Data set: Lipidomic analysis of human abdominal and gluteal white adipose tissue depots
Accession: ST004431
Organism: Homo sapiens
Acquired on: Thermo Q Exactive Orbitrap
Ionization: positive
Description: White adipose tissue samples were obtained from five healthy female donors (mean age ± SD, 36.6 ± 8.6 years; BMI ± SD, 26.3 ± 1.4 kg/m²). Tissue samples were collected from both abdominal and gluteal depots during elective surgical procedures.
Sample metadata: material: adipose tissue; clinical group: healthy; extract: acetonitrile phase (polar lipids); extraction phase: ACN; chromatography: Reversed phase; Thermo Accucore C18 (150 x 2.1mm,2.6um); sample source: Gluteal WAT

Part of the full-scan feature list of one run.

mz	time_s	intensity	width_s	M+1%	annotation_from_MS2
870.757	1127	7.4e5	35	61	TG 52:5, C55H96O6 [M+NH4]+
909.754	1127	7.0e5	27	58
904.798	1127	6.8e5	27	60
896.771	1135	6.9e5	19	66	TG 54:6, C57H98O6 [M+NH4]+
872.772	1177	3.8e6	35	60
820.740	1177	3.2e6	29	56	TG 48:2, C51H94O6 [M+NH4]+
877.727	1177	2.6e6	35	61
825.696	1180	2.3e6	29	56	C51H94O6 [M+Na]+
705.584	1183	1.5e6	13	46
700.629	1183	8.4e5	13	46
846.756	1185	5.2e6	19	55	TG 50:3, C53H96O6 [M+NH4]+
851.711	1185	3.8e6	16	59	C53H96O6 [M+Na]+
898.787	1185	3.0e6	19	62	TG 54:5, C57H100O6 [M+NH4]+
903.742	1185	2.2e6	19	66	C57H100O6 [M+Na]+
794.725	1185	1.9e6	21	53
799.680	1185	1.4e6	21	54
867.685	1185	7.1e5	16	60
768.709	1196	6.8e5	16	51
900.803	1241	8.9e6	13	62
853.727	1241	8.0e6	13	60	C53H98O6 [M+Na]+
905.758	1241	6.5e6	13	63
921.732	1241	1.2e6	13	62
848.772	1244	1.1e7	16	58	TG 50:2, C53H98O6 [M+NH4]+
869.700	1244	1.3e6	13	64
874.787	1249	1.5e7	16	60
879.742	1249	9.8e6	16	61
895.716	1249	1.6e6	16	58
822.756	1252	5.6e6	14	54	TG 48:1, C51H96O6 [M+NH4]+
827.711	1252	3.6e6	14	59	C51H96O6 [M+Na]+
735.540	1258	9.0e5	16	47
796.741	1266	1.2e6	16	58	TG 46:0, C49H94O6 [M+NH4]+
801.696	1266	9.5e5	16	51
862.788	1274	6.7e5	16	60	TG 51:2, C54H100O6 [M+NH4]+
902.819	1295	9.2e6	13	65	TG 54:3, C57H104O6 [M+NH4]+
907.774	1295	6.8e6	13	62	C57H104NaO6+
923.748	1295	1.1e6	13	68
876.803	1306	1.7e7	13	62	TG 52:2, C55H102O6 [M+NH4]+
881.758	1306	1.2e7	16	60	C55H102O6 [M+Na]+
897.732	1306	1.8e6	16	57
850.788	1316	6.0e6	13	57
855.743	1316	4.4e6	13	61
871.716	1316	6.6e5	13	51
824.772	1332	1.1e6	19	57
829.728	1332	8.1e5	19	62
904.835	1367	1.3e6	14	62	TG 54:2, C57H106O6 [M+NH4]+
909.790	1367	1.1e6	16	67
878.819	1380	1.4e6	16	59	TG 52:1, C55H104O6 [M+NH4]+
883.775	1380	1.1e6	16	60	C55H104O6 [M+Na]+
313.144	1625	1.1e6	895	-	C19H20O4 [M+H]+
391.285	1633	6.7e6	751	27
548.505	1633	6.6e5	441	41
395.364	1665	7.5e5	991	-	C24H47N2O2+
327.079	1686	1.3e6	796	-
279.160	1726	1.4e6	799	-	C16H23O4+
329.006	1729	1.2e6	799	-
446.276	1742	1.2e6	1026	-	C22H40NO8+
327.009	1845	1.3e6	780	-
369.126	1859	6.9e5	892	-	C21H22O4P+
312.363	1880	6.5e5	1298	24
251.186	1883	7.7e5	1798	-	C12H27O5+
441.299	1888	7.1e5	713	-
352.898	1906	1.2e6	654	-
418.244	1920	1.1e6	1026	-	C20H36NO8+
413.267	1923	7.6e6	1145	-
429.241	1923	6.4e5	298	-
420.886	1939	1.7e6	295	-
488.874	1939	1.3e6	271	-
414.271	1941	2.1e6	1024	16
393.299	1949	9.0e5	1221	-
301.142	1952	2.1e6	956	19
335.126	1952	1.6e6	719	-
304.300	1955	1.5e6	426	22	C21H38N [M]+
556.861	1955	1.2e6	239	-
624.849	1955	1.0e6	221	11
692.836	1955	9.4e5	176	-
447.905	1955	8.2e5	173	-
760.824	1955	7.7e5	141	18
515.893	1955	6.3e5	122	-
430.915	1957	2.2e7	13	6
498.902	1957	1.6e7	13	8
362.927	1957	1.5e7	13	6
566.890	1957	1.2e7	13	9
634.877	1957	1.0e7	13	10
702.865	1957	9.2e6	13	12
770.852	1957	7.5e6	11	12
838.839	1957	6.0e6	11	12
906.827	1957	4.5e6	11	15
974.815	1957	3.4e6	11	15
294.939	1957	2.9e6	13	-
1042.802	1957	2.7e6	11	18
1110.790	1957	1.6e6	11	20
804.846	1957	1.6e6	11	-
736.858	1957	1.5e6	11	-
872.833	1957	1.4e6	11	-
1178.778	1957	1.0e6	11	-
940.821	1957	9.5e5	8	-
668.871	1957	9.1e5	11	-
256.963	1957	9.0e5	16	-
270.978	1957	8.3e5	37	-
1008.809	1957	7.2e5	8	-
423.200	1957	6.4e5	231	23
446.889	1960	1.3e6	11	-
378.901	1960	9.2e5	11	-
514.876	1960	7.5e5	11	-
582.864	1960	7.5e5	11	-
273.168	1960	6.5e5	27	-
460.925	1960	6.2e5	13	-
300.896	1963	1.4e6	16	-
436.871	1963	1.2e6	16	-
368.884	1963	1.2e6	16	-
504.859	1963	9.5e5	16	-
572.847	1963	7.5e5	16	-
